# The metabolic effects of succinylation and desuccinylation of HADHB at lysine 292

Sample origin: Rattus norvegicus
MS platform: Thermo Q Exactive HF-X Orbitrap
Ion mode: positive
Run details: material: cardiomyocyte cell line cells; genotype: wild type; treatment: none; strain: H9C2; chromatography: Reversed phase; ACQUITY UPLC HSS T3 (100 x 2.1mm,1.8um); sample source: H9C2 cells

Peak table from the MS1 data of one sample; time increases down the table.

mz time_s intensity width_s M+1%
397.0820 211 2.9e6 13 -
204.9951 211 1.7e6 170 -
377.0970 211 1.7e6 9 -
149.1177 211 1.6e6 8 -
353.1973 211 1.4e6 10 -
505.8968 211 1.4e6 6 -
307.1113 211 1.0e6 8 -
204.1050 211 9.8e5 8 -
337.1017 211 9.3e5 7 -
256.2641 211 7.7e5 38 -
577.3208 212 6.0e6 5 64
505.6959 212 5.5e6 7 -
81.5211 212 5.1e6 147 -
97.0655 212 4.4e6 23 -
505.2929 212 4.1e6 7 -
217.0644 212 3.8e6 10 -
290.1429 212 3.1e6 5 -
684.0549 212 3.0e6 5 -
395.4733 212 2.6e6 6 -
557.8096 212 2.3e6 7 83
579.8020 212 2.1e6 7 -
423.2325 212 2.0e6 7 -
569.3130 212 1.4e6 3 -
357.1175 212 1.4e6 9 -
684.3903 212 1.3e6 7 -
547.3315 212 1.3e6 4 -
80.9484 212 1.1e6 94 -
113.0300 212 1.1e6 8 -
157.1223 212 9.5e5 60 -
192.1021 212 4.2e6 6 -
129.0914 212 3.0e6 13 -
726.4341 212 2.8e6 5 74
97.9919 212 2.5e6 199 -
533.6355 212 2.4e6 5 -
631.3607 212 1.9e6 10 101
312.1260 212 1.9e6 10 -
263.0846 212 1.8e6 5 -
195.0999 212 1.6e6 19 -
664.1229 212 1.5e6 5 -
146.0192 212 1.3e6 100 -
375.4289 212 1.2e6 9 -
115.0404 212 1.0e6 7 -
102.0384 212 9.9e5 7 -
219.0014 212 9.3e5 6 -
176.0704 212 9.1e5 5 -
472.6087 213 1.1e7 7 71
94.0658 213 1.0e7 311 -
88.2772 213 9.9e6 9 -
174.0586 213 9.2e6 9 -
88.2808 213 6.1e6 9 -
270.1120 213 4.5e6 5 -
531.3012 213 2.7e6 8 -
391.0737 213 2.4e6 9 -
531.5041 213 1.9e6 7 -
220.0427 213 1.8e6 9 -
414.2100 213 1.6e6 10 -
88.5280 213 1.6e6 10 -
583.3023 213 1.5e6 7 -
640.3277 213 1.3e6 4 -
611.1828 213 1.3e6 43 -
302.0840 213 1.1e6 11 -
177.1120 213 1.0e6 22 -
88.5313 213 1.0e6 10 -
330.0088 213 9.6e5 18 -
518.6289 214 6.7e6 5 83
727.2091 214 3.0e6 9 43
740.4304 214 2.9e6 5 78
177.1022 214 1.8e6 12 -
271.1155 214 1.5e6 5 -
123.0407 214 1.4e6 161 -
202.0897 214 1.4e6 4 -
707.2225 214 1.3e6 6 -
142.0324 214 1.2e6 8 -
163.1411 214 9.5e5 8 -
621.6900 215 4.2e6 7 -
705.8723 215 2.4e6 5 -
439.6366 215 2.1e6 4 -
152.0163 215 2.0e6 8 -
359.1344 215 1.8e6 4 -
705.6200 215 1.3e6 4 126
506.2145 215 1.1e6 11 -
530.4861 215 1.1e6 7 -
270.1691 215 8.3e5 4 -
709.9385 215 3.8e6 3 -
669.9677 215 3.2e6 5 -
585.9823 215 2.2e6 3 -
657.9191 215 1.8e6 4 -
439.4388 215 1.3e6 4 -
767.7447 215 1.1e6 7 -
446.1964 215 8.1e5 8 -
669.7637 216 3.1e6 4 -
155.1182 216 2.9e6 6 -
621.6967 216 2.5e6 16 -
670.1632 216 2.3e6 4 -
670.3683 216 1.5e6 5 -
433.2646 216 1.4e6 12 -
767.5735 216 1.3e6 4 -
309.1814 216 1.2e6 4 -
208.0970 216 1.1e6 6 -
292.1209 216 9.4e5 4 -
